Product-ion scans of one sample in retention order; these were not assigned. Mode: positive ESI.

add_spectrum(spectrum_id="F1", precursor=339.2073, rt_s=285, x=[164.0785, 136.0825, 182.0891, 165.0820, 137.0848, 120.0867, 183.0917, 122.0660, 191.1243, 166.0943, 126.0965, 180.1106, 291.1829, 146.0657, 209.1337, 181.1071, 309.1981, 177.1478], RelativeIntensity=[100, 47, 23, 12, 6, 3, 2, 2, 2, 2, 2, 2, 2, 2, 2, 2, 1, 1])

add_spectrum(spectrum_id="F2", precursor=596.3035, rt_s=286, x=[292.1099, 472.2664, 345.1981, 470.2883, 180.1090, 293.1115, 473.2696, 294.1110, 594.4305, 274.0968, 181.1118, 346.2006, 166.0949, 214.0762, 290.1455, 256.0884, 200.0570, 305.2007], RelativeIntensity=[100, 28, 22, 15, 14, 9, 8, 7, 6, 6, 4, 4, 4, 4, 4, 4, 4, 3])

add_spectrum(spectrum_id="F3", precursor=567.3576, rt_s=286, x=[180.1099, 133.0926, 233.1816, 309.1154, 164.0759, 167.0893, 156.0915, 159.1005, 137.0625, 327.2112, 130.0946, 120.0880, 208.1053, 111.0479, 155.0796, 183.1567, 243.1311, 119.0542], RelativeIntensity=[100, 80, 32, 31, 26, 26, 23, 22, 22, 21, 21, 20, 20, 20, 20, 20, 20, 20])

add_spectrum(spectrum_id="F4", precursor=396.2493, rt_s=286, x=[180.1106, 190.0944, 351.1873, 181.1127, 272.1417, 164.0792, 352.1894, 126.0966, 118.0710, 117.0751, 295.1564, 215.1248, 130.0753, 138.0999, 210.1167, 149.0679, 144.0869, 273.1399], RelativeIntensity=[100, 33, 26, 11, 11, 11, 8, 6, 5, 5, 5, 3, 3, 3, 3, 3, 3, 3])

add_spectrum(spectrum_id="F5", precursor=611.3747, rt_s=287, x=[345.1977, 611.3729, 470.2877, 486.2843, 344.1890, 343.1820, 346.2000, 471.2910, 609.3577, 487.2873, 180.1096, 468.2711, 166.0949, 466.2562, 469.2780, 472.2936, 591.3448, 565.3298], RelativeIntensity=[100, 89, 86, 70, 51, 43, 23, 21, 20, 19, 11, 8, 8, 6, 6, 5, 5, 5])

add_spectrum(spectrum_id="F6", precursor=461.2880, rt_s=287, x=[180.1100, 133.0925, 207.1222, 177.1204, 144.0834, 235.1192, 166.0964, 168.0844, 208.1267, 287.1549, 124.0864, 120.0863, 168.1101, 181.1123, 221.1476, 435.2364, 178.1207, 131.0776], RelativeIntensity=[100, 97, 97, 77, 35, 33, 24, 20, 19, 17, 17, 16, 15, 15, 13, 13, 12, 12])

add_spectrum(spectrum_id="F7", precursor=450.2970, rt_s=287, x=[133.0927, 102.0731, 177.1195, 159.1002, 180.1095, 168.1109, 146.1002, 166.0951, 171.1237, 124.0873, 120.0866, 155.1046, 143.1225, 150.1002, 448.1506, 293.2012, 279.1825, 232.1118], RelativeIntensity=[100, 59, 34, 30, 30, 28, 26, 19, 19, 17, 16, 16, 14, 13, 11, 11, 11, 10])

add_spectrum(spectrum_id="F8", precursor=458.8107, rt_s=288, x=[133.0920, 180.1100, 177.1198, 185.1733, 213.1682, 331.1840, 102.0730, 245.1980, 164.0775, 182.0877, 155.1056, 199.1877, 168.0841, 134.0928, 124.0860, 144.0830, 168.1120, 181.1106], RelativeIntensity=[100, 81, 60, 34, 23, 23, 16, 16, 16, 13, 13, 12, 12, 12, 11, 11, 11, 10])

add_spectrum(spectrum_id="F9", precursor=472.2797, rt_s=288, x=[347.1889, 472.2804, 348.1929, 345.1987, 180.1086, 469.7752, 346.2007, 469.2686, 182.0983, 168.0850, 301.1790, 177.1205, 329.1768, 470.2664, 240.1194, 309.0988, 120.0861, 166.0954], RelativeIntensity=[100, 100, 27, 21, 20, 13, 13, 12, 10, 10, 8, 8, 8, 8, 8, 8, 7, 6])

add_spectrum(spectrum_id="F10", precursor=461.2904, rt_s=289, x=[180.1111, 207.1228, 133.0934, 235.1199, 177.1227, 144.0846, 162.1006, 181.1114, 294.1534, 166.0964, 233.1701, 133.0420, 116.0775, 247.1909, 160.0825, 136.0843, 425.1661, 124.0823], RelativeIntensity=[100, 69, 40, 33, 30, 20, 18, 17, 15, 13, 12, 12, 11, 11, 11, 10, 10, 10])

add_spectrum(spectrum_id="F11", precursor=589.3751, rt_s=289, x=[180.1122, 133.0932, 255.1710, 177.1212, 150.0996, 120.0871, 111.0509, 137.0670, 587.3379, 201.1335, 268.1811, 336.7288, 297.7039, 195.1331, 209.1482, 310.7059, 239.1601, 133.0685], RelativeIntensity=[100, 98, 44, 34, 30, 30, 30, 28, 25, 25, 25, 24, 24, 23, 23, 22, 22, 22])

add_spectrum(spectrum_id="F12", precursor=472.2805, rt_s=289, x=[347.1896, 472.2824, 348.1931, 301.1811, 180.1109, 168.0844, 309.1008, 182.1013, 303.1888, 229.1614, 345.2008, 454.2676, 136.0932, 126.0992, 120.0850, 288.1726, 420.1790, 196.1173], RelativeIntensity=[100, 31, 26, 12, 10, 8, 6, 6, 6, 5, 5, 4, 4, 4, 4, 3, 3, 3])

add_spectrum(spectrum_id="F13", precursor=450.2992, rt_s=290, x=[180.1106, 143.1235, 159.0993, 120.0878, 126.1007, 187.1557, 171.1195, 133.0918, 292.1383, 166.0938, 144.0931, 136.0816, 448.1972, 285.2012, 207.1239, 148.0794, 185.1092, 448.2280], RelativeIntensity=[100, 77, 71, 59, 59, 57, 49, 46, 46, 46, 42, 41, 41, 38, 36, 34, 34, 34])

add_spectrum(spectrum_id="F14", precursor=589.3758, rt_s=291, x=[180.1119, 133.0947, 215.1539, 192.1119, 586.8348, 177.1212, 265.1410, 199.1907, 116.0756, 347.1799, 293.2040, 322.2273, 572.2933, 349.2030, 313.2097, 213.1712, 113.0671, 428.1403], RelativeIntensity=[100, 60, 36, 27, 25, 24, 23, 23, 22, 22, 22, 22, 22, 21, 21, 20, 20, 20])

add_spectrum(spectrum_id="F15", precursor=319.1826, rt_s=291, x=[148.0843, 166.0950, 194.0916, 176.0801, 149.0878, 134.0668, 258.1252, 106.0711, 167.0963, 136.0808, 177.0842, 195.0936, 135.0741, 230.1273, 108.0871, 120.0882, 259.1563, 150.1005], RelativeIntensity=[100, 72, 57, 26, 23, 23, 15, 15, 14, 12, 11, 10, 9, 9, 9, 9, 8, 8])

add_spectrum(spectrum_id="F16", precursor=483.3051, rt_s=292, x=[133.0930, 177.1217, 144.0837, 180.1088, 221.1495, 166.0970, 331.1869, 102.0725, 134.0960, 303.1514, 261.1464, 361.1994, 178.1202, 181.1115, 481.2894, 326.1378, 435.2424, 188.1123], RelativeIntensity=[100, 81, 48, 22, 21, 15, 13, 12, 12, 11, 10, 10, 10, 10, 9, 9, 9, 8])

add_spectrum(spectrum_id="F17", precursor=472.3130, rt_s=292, x=[133.0928, 347.1895, 102.0729, 177.1212, 182.1013, 180.1111, 146.1014, 164.0890, 124.0872, 221.1490, 155.1071, 345.2021, 348.1942, 168.0849, 469.3053, 329.1686, 166.0952, 152.0753], RelativeIntensity=[100, 70, 54, 53, 40, 35, 26, 19, 19, 17, 14, 14, 14, 13, 11, 11, 11, 11])

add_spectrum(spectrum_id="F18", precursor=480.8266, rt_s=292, x=[133.0935, 177.1206, 180.1094, 144.0856, 102.0734, 124.0859, 166.0968, 479.2709, 221.1500, 181.1098, 265.1800, 178.1239, 331.1888, 235.1248, 131.0769, 338.1454, 435.2443, 126.0992], RelativeIntensity=[100, 46, 45, 34, 24, 17, 14, 13, 12, 11, 10, 9, 9, 9, 9, 9, 9, 9])

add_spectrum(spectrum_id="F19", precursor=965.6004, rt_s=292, x=[965.6014, 155.0781, 133.0926, 191.0969, 159.0723, 353.2302, 307.1838, 173.0892, 180.1109, 331.1821, 141.0640, 159.0992, 963.6600, 367.1798, 962.6488, 293.2080, 134.0967, 428.2330], RelativeIntensity=[100, 4, 2, 2, 2, 2, 1, 1, 1, 1, 1, 1, 1, 1, 1, 1, 1, 1])

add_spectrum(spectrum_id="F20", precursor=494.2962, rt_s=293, x=[494.2964, 491.2858, 180.1118, 491.7889, 133.0931, 144.0815, 120.0876, 187.1513, 492.2848, 166.0977, 177.1196, 368.1835, 215.1480, 369.1635, 181.1112, 188.0794, 210.1289, 240.1527], RelativeIntensity=[100, 16, 16, 13, 12, 9, 9, 8, 6, 6, 6, 6, 5, 5, 5, 4, 4, 4])

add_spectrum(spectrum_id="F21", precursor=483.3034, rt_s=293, x=[361.2048, 177.1215, 180.1111, 133.0927, 196.1176, 182.1012, 360.1915, 166.0933, 481.2853, 230.0992, 221.1485, 120.0844, 251.1046, 178.1073, 164.0762, 144.0829, 303.1644, 481.2201], RelativeIntensity=[100, 71, 66, 64, 52, 47, 36, 36, 26, 24, 23, 21, 20, 20, 20, 20, 18, 18])

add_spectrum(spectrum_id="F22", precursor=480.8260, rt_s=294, x=[180.1088, 177.1205, 338.1362, 133.0926, 166.0944, 130.0734, 235.1191, 120.0887, 238.1208, 122.0642, 176.0795, 301.1698, 146.1040, 464.2549, 442.1262, 162.0961, 131.0874, 156.0833], RelativeIntensity=[100, 35, 34, 31, 31, 31, 30, 28, 27, 26, 26, 25, 24, 23, 23, 22, 21, 21])

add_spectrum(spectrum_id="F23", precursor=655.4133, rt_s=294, x=[652.3773, 652.8747, 133.0932, 653.3725, 177.1214, 653.8780, 180.1121, 155.0777, 261.1427, 305.1796, 481.2799, 305.2001, 469.2792, 393.2312, 200.1516, 483.2498, 137.0656, 394.2348], RelativeIntensity=[100, 80, 58, 56, 39, 36, 31, 25, 24, 20, 20, 18, 18, 17, 16, 14, 14, 14])

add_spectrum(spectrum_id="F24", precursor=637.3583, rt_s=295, x=[344.1926, 343.1842, 637.3586, 345.1944, 469.2821, 512.2660, 470.2855, 513.2694, 346.1964, 468.2732, 271.1583, 329.1656, 471.2885], RelativeIntensity=[100, 43, 36, 23, 18, 12, 6, 4, 3, 3, 3, 2, 1])

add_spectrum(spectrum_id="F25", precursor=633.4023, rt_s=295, x=[344.1917, 343.1833, 469.2816, 512.2665, 468.2733, 345.1938, 271.1581, 470.2885, 133.0924, 329.1656], RelativeIntensity=[100, 36, 17, 13, 2, 2, 2, 1, 1, 1])

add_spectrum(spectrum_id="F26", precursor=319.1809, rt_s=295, x=[285.1727, 271.1570, 284.1645, 211.1337, 270.1485, 164.0789, 299.1916, 136.0825, 126.0978, 269.1418, 239.1648, 286.1776, 108.0501, 180.1115, 272.1598, 283.1576, 148.0830, 166.0932], RelativeIntensity=[100, 80, 54, 53, 52, 46, 45, 36, 35, 34, 32, 32, 31, 30, 29, 27, 27, 24])

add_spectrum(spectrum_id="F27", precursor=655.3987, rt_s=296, x=[652.3785, 652.8822, 653.3782, 133.0928, 180.1115, 393.2254, 177.1202, 166.0948, 136.0837, 208.1053, 343.1801, 481.2931, 349.2036, 305.1717, 331.1834, 221.1492, 261.1423, 342.1693], RelativeIntensity=[100, 82, 68, 49, 43, 36, 29, 28, 25, 21, 20, 20, 20, 19, 17, 16, 16, 16])

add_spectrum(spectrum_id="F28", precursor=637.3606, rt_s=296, x=[344.1931, 343.1841, 637.3585, 345.1946, 469.2821, 512.2664, 470.2855, 513.2688, 346.1964, 271.1582, 468.2732, 329.1658, 471.2877, 344.7998, 285.1742, 514.2712, 299.1891], RelativeIntensity=[100, 56, 42, 28, 20, 16, 7, 5, 4, 3, 3, 2, 2, 2, 1, 1, 1])

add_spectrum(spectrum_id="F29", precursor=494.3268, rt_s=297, x=[133.0921, 102.0730, 177.1198, 124.0874, 146.1002, 180.1100, 120.0863, 155.1060, 206.0890, 134.0962, 126.0955, 131.0786, 117.0973, 176.1112, 164.0390, 178.1233, 168.1110, 184.0836], RelativeIntensity=[100, 67, 38, 28, 22, 16, 15, 14, 10, 10, 8, 8, 8, 7, 7, 7, 7, 6])

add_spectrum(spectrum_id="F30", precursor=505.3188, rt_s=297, x=[133.0923, 177.1200, 180.1108, 144.0835, 166.0958, 221.1488, 102.0729, 124.0858, 287.1579, 188.1156, 435.2409, 479.2782, 243.1359, 143.0907, 244.1143, 201.1317, 146.0978, 120.0850], RelativeIntensity=[100, 64, 29, 27, 22, 16, 15, 14, 6, 6, 6, 6, 6, 6, 6, 5, 5, 5])

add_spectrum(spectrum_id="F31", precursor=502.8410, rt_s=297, x=[133.0918, 177.1212, 180.1089, 144.0847, 166.0952, 102.0734, 221.1485, 124.0858, 347.1765, 178.1250, 168.1117, 206.0856, 501.3043, 265.1806, 146.1036, 500.3015, 375.2143, 463.2748], RelativeIntensity=[100, 68, 50, 44, 29, 28, 18, 16, 15, 13, 13, 12, 12, 11, 11, 11, 11, 10])

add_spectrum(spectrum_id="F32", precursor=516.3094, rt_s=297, x=[516.3103, 180.1105, 226.1295, 513.8043, 177.1200, 514.2916, 133.0937, 513.3073, 144.0846, 224.1085, 210.1247, 502.1551, 345.1599, 168.1107, 178.1183, 229.1667, 196.1166, 389.2229], RelativeIntensity=[100, 19, 19, 11, 11, 11, 11, 9, 8, 7, 6, 6, 6, 5, 5, 5, 5, 5])

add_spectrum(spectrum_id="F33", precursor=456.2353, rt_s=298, x=[313.1326, 456.2341, 168.1099, 331.1440, 438.2231, 285.1360, 314.1356, 108.0847, 180.1109, 332.1490, 439.2238, 150.0970, 126.0974, 275.1872, 295.1207, 286.1406, 253.1108, 169.1122], RelativeIntensity=[100, 53, 49, 43, 35, 34, 22, 10, 9, 8, 8, 8, 8, 7, 7, 6, 6, 5])

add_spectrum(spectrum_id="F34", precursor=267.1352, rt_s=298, x=[165.0620, 203.1147, 189.0995, 149.1035, 147.0504, 153.0622, 166.0643, 207.1120, 149.0678, 161.1051, 151.0441, 121.0695, 185.1031, 175.0826, 175.1159, 105.0738, 163.1225, 131.0909], RelativeIntensity=[100, 24, 23, 20, 17, 15, 14, 13, 11, 11, 11, 10, 9, 8, 8, 8, 7, 7])

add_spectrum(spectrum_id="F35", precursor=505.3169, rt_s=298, x=[180.1109, 202.0731, 177.1216, 133.0920, 166.0975, 221.1516, 206.0902, 163.0494, 262.1237, 310.7129, 290.1214, 133.0711, 182.0985, 198.0672, 138.0961, 273.1325, 150.1017, 303.1779], RelativeIntensity=[100, 68, 33, 33, 27, 26, 20, 19, 18, 17, 17, 17, 16, 16, 15, 15, 14, 13])

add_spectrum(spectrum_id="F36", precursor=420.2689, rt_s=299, x=[234.1598, 174.1361, 235.1633, 295.1790, 188.0793, 168.1098, 216.1491, 130.0701, 294.1264, 295.1276, 189.0832, 359.2495, 107.0551, 180.1103, 193.1187, 260.1392, 402.1180, 175.1396], RelativeIntensity=[100, 46, 18, 16, 15, 15, 12, 12, 10, 10, 10, 9, 9, 8, 8, 8, 7, 7])

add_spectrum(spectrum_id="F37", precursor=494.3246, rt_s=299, x=[180.1104, 474.3791, 120.0855, 492.2556, 206.0891, 168.1098, 185.1728, 151.0458, 184.0840, 475.3840, 150.0981, 279.1833, 133.0915, 289.1235, 233.1731, 126.0954, 447.2636, 213.1646], RelativeIntensity=[100, 91, 62, 43, 41, 41, 39, 37, 34, 34, 33, 31, 31, 30, 29, 29, 29, 28])

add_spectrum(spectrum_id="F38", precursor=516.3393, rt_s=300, x=[133.0923, 180.1096, 177.1195, 102.0729, 155.1051, 124.0870, 357.1954, 146.1003, 216.0904, 168.1120, 226.1278, 389.2218, 131.0758, 134.0960, 111.0785, 117.0989, 231.1529, 221.1506], RelativeIntensity=[100, 48, 45, 43, 23, 22, 19, 17, 11, 8, 7, 7, 7, 6, 6, 5, 5, 5])

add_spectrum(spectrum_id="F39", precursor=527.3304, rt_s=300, x=[133.0921, 177.1200, 144.0839, 166.0964, 221.1487, 102.0724, 185.1367, 180.1088, 134.0963, 157.1399, 155.1066, 124.0856, 188.1112, 284.2093, 479.2751, 146.1019, 243.1305, 525.3161], RelativeIntensity=[100, 64, 36, 21, 17, 14, 13, 11, 9, 9, 8, 8, 7, 7, 7, 7, 6, 6])

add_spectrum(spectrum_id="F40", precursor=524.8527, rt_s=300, x=[133.0923, 177.1200, 144.0833, 102.0732, 166.0976, 180.1109, 221.1485, 155.1061, 124.0855, 188.1105, 146.1006, 185.1369, 523.2976, 134.0963, 175.1035, 178.1230, 131.0766, 391.2119], RelativeIntensity=[100, 75, 26, 18, 15, 14, 14, 11, 11, 7, 7, 7, 7, 6, 6, 6, 5, 5])

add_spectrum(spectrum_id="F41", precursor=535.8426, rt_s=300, x=[133.0923, 144.0837, 177.1203, 180.1099, 166.0973, 221.1485, 188.1103, 155.1058, 168.1105, 251.0926, 262.1367, 134.0972, 196.0937, 306.1662, 124.0870, 178.1236, 513.2999, 233.0811], RelativeIntensity=[100, 58, 56, 37, 31, 26, 17, 13, 13, 12, 11, 11, 10, 9, 9, 8, 8, 8])

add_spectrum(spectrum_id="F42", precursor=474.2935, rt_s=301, x=[182.1011, 346.2007, 180.1107, 136.0935, 474.2927, 183.1037, 471.2912, 345.1953, 166.0932, 347.1999, 168.1081, 472.2953, 170.0999, 181.1123, 331.1479, 167.0980, 214.1503, 259.1066], RelativeIntensity=[100, 26, 21, 17, 15, 14, 13, 11, 11, 10, 10, 9, 9, 4, 4, 4, 3, 3])

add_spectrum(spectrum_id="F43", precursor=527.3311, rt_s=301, x=[133.0925, 177.1200, 144.0825, 221.1485, 166.0954, 180.1091, 155.1048, 102.0733, 124.0853, 185.1381, 284.2099, 403.2074, 178.1237, 146.1014, 525.3121, 157.1381, 479.2630, 245.1968], RelativeIntensity=[100, 55, 42, 25, 23, 19, 15, 15, 14, 12, 12, 10, 10, 9, 9, 9, 9, 8])

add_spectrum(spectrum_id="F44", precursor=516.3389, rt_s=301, x=[180.1101, 133.0917, 177.1204, 102.0722, 124.0874, 216.0907, 181.1140, 146.1001, 390.2267, 155.1062, 389.2215, 159.1033, 152.0781, 120.0878, 168.1103, 305.2026, 229.1647, 208.1060], RelativeIntensity=[100, 63, 29, 24, 20, 15, 15, 12, 9, 9, 8, 8, 7, 7, 6, 6, 6, 6])

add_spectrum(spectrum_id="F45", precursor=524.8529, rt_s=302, x=[133.0920, 177.1199, 180.1097, 144.0815, 166.0956, 102.0731, 124.0862, 221.1460, 146.1031, 120.0841, 523.3032, 155.1058, 403.2005, 131.0788, 181.1124, 178.1252, 185.1369, 199.1337], RelativeIntensity=[100, 63, 61, 30, 23, 23, 21, 17, 16, 15, 14, 14, 14, 13, 13, 11, 10, 10])

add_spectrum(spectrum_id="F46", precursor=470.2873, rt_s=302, x=[345.1971, 470.2879, 344.1881, 346.1994, 166.0935, 180.1089, 156.0836, 285.1716, 110.0763, 178.0933, 343.1812, 346.1440, 136.0807, 272.1639, 152.0763, 468.2685, 303.1887, 126.0974], RelativeIntensity=[100, 41, 38, 24, 17, 13, 11, 10, 10, 6, 6, 6, 6, 6, 5, 5, 5, 5])

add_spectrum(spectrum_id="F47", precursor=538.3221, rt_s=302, x=[538.3209, 180.1113, 177.1213, 133.0918, 232.0858, 535.3123, 535.8138, 168.1082, 144.0835, 233.1737, 120.0848, 181.1160, 536.2931, 138.0935, 150.0991, 536.2452, 166.0956, 126.0977], RelativeIntensity=[100, 30, 15, 12, 8, 8, 7, 7, 7, 7, 6, 6, 5, 5, 5, 5, 5, 5])

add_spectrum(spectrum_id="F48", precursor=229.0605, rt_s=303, x=[157.0718, 128.0678, 185.0678, 229.0600, 139.0602, 129.0748, 158.0754, 184.0595, 131.0554, 155.0650, 173.0672, 127.0605, 168.0633, 145.0726, 186.0702, 195.0642, 183.0515, 130.0795], RelativeIntensity=[100, 40, 37, 21, 18, 17, 15, 10, 9, 8, 8, 6, 5, 5, 4, 4, 3, 3])

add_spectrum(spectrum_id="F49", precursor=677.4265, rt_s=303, x=[133.0920, 177.1194, 180.1085, 155.0769, 287.1588, 111.0494, 175.1053, 431.2104, 430.2156, 331.1934, 137.0669, 303.1825, 120.0877, 95.0562, 156.0804, 305.1967, 166.0934, 463.2767], RelativeIntensity=[100, 43, 27, 17, 15, 12, 12, 12, 12, 11, 11, 10, 9, 9, 9, 9, 8, 8])

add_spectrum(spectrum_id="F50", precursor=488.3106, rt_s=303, x=[196.1170, 178.1051, 488.3102, 197.1193, 184.1161, 180.1103, 110.0766, 168.1102, 179.1080, 160.0940, 474.3761, 345.1589, 293.2003, 361.2081, 150.1010, 198.1228], RelativeIntensity=[100, 25, 17, 10, 7, 6, 5, 3, 2, 2, 2, 2, 2, 1, 1, 1])

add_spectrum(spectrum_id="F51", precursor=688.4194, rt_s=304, x=[133.0908, 437.2578, 180.1087, 481.2878, 393.2296, 321.1924, 305.1728, 303.1832, 168.1105, 349.1994, 177.1186, 525.3163, 155.0774, 371.2381, 331.1803, 343.1758, 569.3426, 166.0966], RelativeIntensity=[100, 61, 56, 52, 51, 41, 35, 33, 32, 29, 25, 25, 25, 25, 23, 23, 22, 22])

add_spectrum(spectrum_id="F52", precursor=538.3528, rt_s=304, x=[133.0919, 102.0725, 177.1191, 124.0868, 155.1059, 146.1000, 180.1094, 134.0954, 178.1214, 159.1075, 131.0757, 111.0782, 117.0958, 175.1034, 135.0949, 168.1127, 142.0961, 181.1099], RelativeIntensity=[100, 47, 45, 29, 17, 14, 9, 8, 5, 4, 4, 4, 4, 3, 3, 3, 3, 3])

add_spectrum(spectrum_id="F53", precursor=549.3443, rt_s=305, x=[133.0920, 177.1196, 144.0829, 221.1486, 166.0962, 102.0729, 124.0863, 188.1108, 155.1054, 178.1239, 180.1091, 175.1031, 331.1864, 131.0758, 134.0952, 479.2701, 146.0994, 287.1599], RelativeIntensity=[100, 82, 40, 30, 23, 16, 14, 14, 13, 11, 10, 8, 7, 7, 7, 7, 6, 6])

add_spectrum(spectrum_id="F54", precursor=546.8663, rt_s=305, x=[133.0920, 177.1194, 144.0829, 221.1473, 102.0715, 166.0966, 155.1058, 124.0861, 180.1093, 175.1035, 134.0969, 178.1232, 240.1137, 168.1103, 131.0764, 188.1112, 146.0983, 375.2118], RelativeIntensity=[100, 52, 25, 16, 15, 15, 12, 12, 9, 7, 7, 6, 6, 6, 5, 5, 4, 4])

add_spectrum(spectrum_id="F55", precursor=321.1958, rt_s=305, x=[150.0981, 108.0860, 168.1094, 136.0820, 178.0938, 196.1048, 126.0968, 151.1013, 233.1751, 275.1872, 137.0847, 109.0890, 169.1116, 134.1024, 261.1704, 122.1023, 303.1831, 285.1701], RelativeIntensity=[100, 74, 73, 71, 41, 25, 24, 11, 11, 10, 8, 7, 7, 6, 6, 4, 4, 4])

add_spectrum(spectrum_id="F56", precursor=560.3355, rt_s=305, x=[560.3356, 133.0914, 144.0827, 177.1193, 557.3296, 557.8260, 180.1103, 166.0957, 185.1707, 213.1684, 150.1007, 221.1494, 168.1108, 240.1241, 277.1065, 544.1622, 272.1044, 293.1981], RelativeIntensity=[100, 10, 8, 8, 8, 8, 7, 7, 6, 4, 3, 3, 3, 3, 3, 3, 3, 2])

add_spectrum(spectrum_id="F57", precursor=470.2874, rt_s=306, x=[345.1975, 470.2879, 346.2000, 166.0937, 344.1882, 180.1097, 126.0968, 285.1719, 347.2014, 272.1638, 303.1838, 194.0891, 178.0936, 271.1573, 124.0813, 286.1782, 330.1727, 167.0968], RelativeIntensity=[100, 49, 21, 10, 6, 6, 6, 6, 3, 3, 3, 2, 2, 2, 2, 1, 1, 1])

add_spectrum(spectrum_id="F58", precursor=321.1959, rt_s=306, x=[150.0976, 108.0859, 136.0817, 168.1093, 178.0941, 126.0969, 196.1044, 151.1011, 137.0851, 233.1756, 169.1107, 109.0900, 194.1253, 261.1719, 275.1873, 134.1006, 122.1020, 180.1092], RelativeIntensity=[100, 85, 70, 64, 36, 22, 22, 11, 10, 9, 9, 8, 7, 7, 6, 6, 6, 4])

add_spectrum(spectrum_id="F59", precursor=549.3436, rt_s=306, x=[133.0916, 180.1093, 177.1201, 144.0836, 221.1467, 166.0945, 155.1057, 102.0710, 146.0976, 137.0658, 124.0871, 168.1065, 196.1030, 532.2851, 178.0958, 131.0737, 164.0757, 356.1379], RelativeIntensity=[100, 72, 60, 53, 36, 26, 16, 16, 16, 15, 15, 15, 14, 13, 12, 12, 11, 11])

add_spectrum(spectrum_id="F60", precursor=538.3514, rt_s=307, x=[180.1090, 133.0921, 177.1191, 168.1106, 102.0722, 120.0846, 146.0966, 536.3124, 187.0685, 246.1323, 303.1849, 124.0863, 126.0953, 191.1216, 134.0888, 383.1943, 181.1119, 136.0821], RelativeIntensity=[100, 73, 65, 40, 35, 29, 21, 20, 19, 18, 17, 17, 17, 17, 16, 16, 15, 15])

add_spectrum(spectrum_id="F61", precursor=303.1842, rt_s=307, x=[180.1097, 124.0820, 108.0855, 121.0932, 162.0996, 181.1098, 120.0870, 245.1729, 166.0942, 152.0789, 285.1714, 138.0965, 107.0531, 150.0983, 287.1499, 196.1045, 213.1326, 147.0858], RelativeIntensity=[100, 29, 18, 17, 17, 16, 16, 15, 15, 14, 13, 13, 12, 11, 10, 10, 10, 9])

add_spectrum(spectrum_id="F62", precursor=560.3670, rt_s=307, x=[133.0921, 177.1195, 102.0725, 124.0859, 155.1055, 146.1004, 221.1463, 111.0787, 134.0954, 168.1119, 117.0961, 175.1038, 180.1108, 131.0759, 178.1235, 199.1323, 239.1600, 159.1071], RelativeIntensity=[100, 44, 41, 26, 21, 20, 7, 6, 6, 5, 5, 5, 5, 4, 4, 3, 3, 3])

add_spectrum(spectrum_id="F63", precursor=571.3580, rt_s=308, x=[133.0917, 177.1194, 144.0829, 166.0970, 221.1477, 188.1108, 102.0720, 155.1057, 124.0855, 178.1213, 265.1751, 131.0755, 134.0945, 175.1017, 391.2098, 146.0996, 180.1089, 287.1556], RelativeIntensity=[100, 69, 40, 26, 20, 14, 12, 11, 9, 7, 7, 7, 6, 5, 5, 4, 4, 4])

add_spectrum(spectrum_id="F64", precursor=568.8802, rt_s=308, x=[133.0916, 177.1198, 144.0831, 221.1473, 166.0969, 102.0724, 124.0870, 155.1050, 188.1105, 134.0944, 567.3294, 146.0993, 331.1862, 180.1101, 178.1224, 265.1746, 175.1031, 375.2151], RelativeIntensity=[100, 59, 33, 19, 17, 17, 11, 10, 8, 7, 6, 6, 5, 5, 5, 4, 4, 3])

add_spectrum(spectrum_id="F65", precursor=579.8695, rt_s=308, x=[133.0914, 177.1192, 144.0832, 166.0959, 188.1104, 221.1469, 180.1098, 210.1232, 265.1783, 240.1208, 124.0859, 277.1088, 262.1382, 175.1024, 309.2029, 391.2096, 178.1214, 134.0951], RelativeIntensity=[100, 72, 46, 35, 20, 16, 16, 13, 11, 10, 10, 9, 9, 9, 8, 7, 7, 7])

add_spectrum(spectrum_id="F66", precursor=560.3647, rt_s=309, x=[133.0915, 102.0726, 177.1185, 124.0850, 180.1086, 146.0989, 155.1043, 111.0775, 134.0950, 185.1698, 166.0947, 221.1459, 557.3372, 418.1658, 263.1532, 157.1404, 168.1085, 265.1752], RelativeIntensity=[100, 50, 46, 30, 24, 20, 20, 15, 14, 10, 10, 9, 9, 9, 8, 7, 7, 7])

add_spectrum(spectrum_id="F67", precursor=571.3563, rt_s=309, x=[133.0912, 177.1190, 144.0824, 166.0952, 180.1091, 221.1470, 569.3375, 102.0730, 155.0757, 188.1095, 281.1744, 178.1229, 210.1199, 375.2152, 146.0992, 124.0851, 155.1056, 419.2424], RelativeIntensity=[100, 87, 54, 32, 23, 19, 13, 13, 12, 12, 11, 10, 10, 9, 9, 9, 8, 8])

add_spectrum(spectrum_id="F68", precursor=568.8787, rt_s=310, x=[133.0919, 177.1189, 144.0828, 180.1099, 124.0861, 166.0947, 221.1484, 155.0751, 155.1066, 102.0725, 126.0951, 567.3149, 523.2994, 255.1191, 567.3430, 188.1100, 305.1957, 178.1207], RelativeIntensity=[100, 50, 29, 24, 24, 21, 15, 11, 11, 11, 10, 10, 9, 9, 9, 8, 8, 8])

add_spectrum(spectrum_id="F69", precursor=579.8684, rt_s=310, x=[133.0915, 177.1198, 102.0717, 124.0856, 146.0993, 155.1056, 180.1082, 221.1460, 111.0777, 166.0961, 168.1117, 178.1221, 134.0957, 144.0840, 175.1032, 131.0754, 120.0839, 199.1327], RelativeIntensity=[100, 61, 37, 29, 23, 22, 14, 9, 8, 7, 7, 7, 5, 5, 5, 5, 5, 5])

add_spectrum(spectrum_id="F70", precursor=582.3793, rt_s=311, x=[133.0917, 177.1192, 102.0723, 124.0852, 155.1053, 146.0997, 134.0944, 168.1107, 221.1463, 111.0788, 175.1031, 131.0755, 178.1232, 113.0641, 199.1327, 117.0951, 180.1090, 219.1306], RelativeIntensity=[100, 50, 41, 27, 22, 21, 8, 7, 6, 5, 5, 5, 4, 4, 3, 3, 3, 2])

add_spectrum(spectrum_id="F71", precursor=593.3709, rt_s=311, x=[133.0916, 177.1190, 144.0828, 166.0964, 221.1465, 102.0717, 188.1114, 155.1054, 124.0853, 146.1010, 134.0952, 178.1214, 265.1749, 131.0751, 331.1863, 175.1030, 303.1827, 287.1590], RelativeIntensity=[100, 72, 47, 33, 26, 14, 11, 10, 10, 9, 7, 7, 7, 6, 6, 5, 5, 4])

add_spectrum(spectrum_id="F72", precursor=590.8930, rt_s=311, x=[133.0913, 177.1190, 144.0825, 166.0963, 102.0722, 221.1467, 124.0855, 155.1049, 188.1097, 178.1230, 146.0990, 131.0748, 265.1758, 199.1322, 134.0944, 175.1021, 111.0768, 287.1601], RelativeIntensity=[100, 59, 30, 18, 17, 15, 10, 10, 8, 6, 5, 5, 4, 4, 4, 4, 3, 3])

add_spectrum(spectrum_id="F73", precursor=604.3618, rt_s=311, x=[604.3626, 144.0831, 133.0916, 177.1188, 601.8538, 601.3523, 166.0965, 602.3546, 188.1097, 221.1463, 602.8569, 180.1086, 178.1225, 232.1408, 287.1569, 210.1253, 479.2652, 175.1031], RelativeIntensity=[100, 8, 7, 6, 6, 5, 5, 3, 2, 2, 1, 1, 1, 1, 1, 1, 1, 1])

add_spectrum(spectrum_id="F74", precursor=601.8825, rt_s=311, x=[133.0914, 144.0824, 177.1194, 166.0968, 221.1477, 188.1105, 180.1086, 131.0754, 523.2909, 283.1879, 146.0999, 175.1034, 199.1310, 265.1721, 155.1055, 124.0855, 102.0710, 419.2433], RelativeIntensity=[100, 80, 74, 51, 26, 22, 9, 9, 8, 8, 7, 7, 7, 7, 7, 7, 7, 7])

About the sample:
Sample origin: Homo sapiens
MS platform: maXis
Study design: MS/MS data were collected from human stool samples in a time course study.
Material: stool
Method: maXis instrument, MS/MS
Title: Human Stool Study from Human Stool
